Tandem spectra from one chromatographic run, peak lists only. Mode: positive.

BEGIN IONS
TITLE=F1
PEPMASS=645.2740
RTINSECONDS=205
121.1028 7
145.0356 6
177.0533 8
207.0677 7
222.1077 7
233.1543 6
253.1781 6
259.1014 7
267.0775 7
281.1743 7
331.1170 6
365.0982 8
389.0127 7
416.4736 5
483.2169 12
496.1011 8
601.1425 6
623.1613 6
642.3799 5
643.2333 7
643.2979 5
645.2706 100
END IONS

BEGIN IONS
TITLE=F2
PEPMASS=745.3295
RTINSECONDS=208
155.0821 8
174.0469 8
203.1421 10
210.0236 7
217.1035 7
272.1418 9
288.1398 11
316.1371 8
317.1287 10
344.1293 10
373.1608 8
381.0984 9
513.0906 14
576.2340 7
615.2910 8
620.2760 13
646.3098 10
674.3054 17
717.3308 25
718.3440 11
730.6241 7
745.3303 100
END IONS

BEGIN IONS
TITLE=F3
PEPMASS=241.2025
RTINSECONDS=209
81.0632 18
84.0788 6
85.0622 10
121.0990 9
123.1160 6
184.1353 9
195.9681 8
218.0329 13
223.1126 5
241.2023 100
END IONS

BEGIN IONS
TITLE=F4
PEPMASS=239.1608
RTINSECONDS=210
95.0844 21
123.1153 34
140.1344 32
158.0155 16
181.1157 16
185.1162 21
203.1176 12
207.1354 14
216.1600 30
239.1570 100
END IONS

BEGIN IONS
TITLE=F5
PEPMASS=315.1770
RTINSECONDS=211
88.0459 6
105.0330 5
117.9314 5
149.0598 12
155.0211 4
195.0217 4
239.1675 5
255.1524 4
271.1115 4
307.1209 7
313.1649 12
313.1985 20
315.1776 100
END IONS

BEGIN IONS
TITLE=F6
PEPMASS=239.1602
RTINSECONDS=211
101.0605 8
105.0307 7
115.0716 8
123.1128 16
126.0494 10
134.9946 7
140.1411 8
154.0543 9
191.0166 8
194.0708 8
202.0989 8
204.1420 9
205.1523 9
208.9611 9
209.0622 9
211.0938 8
219.0181 8
221.1217 8
226.0386 8
233.0315 7
236.0196 10
239.1618 100
END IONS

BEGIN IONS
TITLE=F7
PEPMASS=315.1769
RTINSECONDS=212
105.0314 25
142.0758 12
145.0287 9
149.0615 10
162.9910 13
177.0520 12
181.1069 13
217.0407 8
261.0950 6
267.1590 12
286.1805 8
288.1128 6
313.1588 67
313.2014 20
315.1790 100
END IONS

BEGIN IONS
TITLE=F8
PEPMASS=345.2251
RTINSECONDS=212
95.0874 15
225.0715 5
232.1046 14
237.1116 8
260.0154 12
265.1028 8
294.0257 5
297.0565 11
329.8781 5
336.0822 9
343.1567 7
343.2057 34
345.2262 100
END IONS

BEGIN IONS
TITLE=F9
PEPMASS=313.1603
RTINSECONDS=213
149.0650 28
161.0087 8
171.1044 6
205.0245 6
214.9997 8
225.0437 9
234.9877 8
250.1513 9
276.2270 6
292.0751 10
311.2180 13
313.1619 100
END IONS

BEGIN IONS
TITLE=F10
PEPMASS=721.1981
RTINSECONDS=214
93.0629 6
119.0416 4
132.0229 5
145.0287 5
147.0394 11
175.0388 41
176.0221 4
181.9877 6
185.0350 5
207.0629 100
208.0645 10
285.1141 5
331.0827 8
396.0366 5
397.1198 4
406.2643 8
413.1107 5
414.1239 5
568.5981 5
583.0920 6
652.2574 4
END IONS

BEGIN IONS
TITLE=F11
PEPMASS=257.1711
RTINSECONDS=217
161.1311 10
214.9989 10
249.0974 5
257.1692 100
END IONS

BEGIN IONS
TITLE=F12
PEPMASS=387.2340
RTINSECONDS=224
118.0918 1
123.1122 1
124.1168 1
124.9892 1
213.1373 1
219.0215 1
233.1795 1
241.1834 1
245.0467 1
252.3194 1
259.0804 1
311.8787 1
314.2018 1
324.0806 1
351.1248 1
377.0511 1
385.2181 1
387.2345 100
END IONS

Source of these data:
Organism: Citrus sinensis
Instrument: maXis 4G
Study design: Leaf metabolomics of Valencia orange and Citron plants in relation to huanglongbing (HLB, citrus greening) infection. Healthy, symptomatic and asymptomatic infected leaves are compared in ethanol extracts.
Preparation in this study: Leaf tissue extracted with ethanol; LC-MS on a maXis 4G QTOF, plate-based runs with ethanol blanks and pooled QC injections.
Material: leaf
Strain: Valencia orange
Extract: ethanol
Dataset: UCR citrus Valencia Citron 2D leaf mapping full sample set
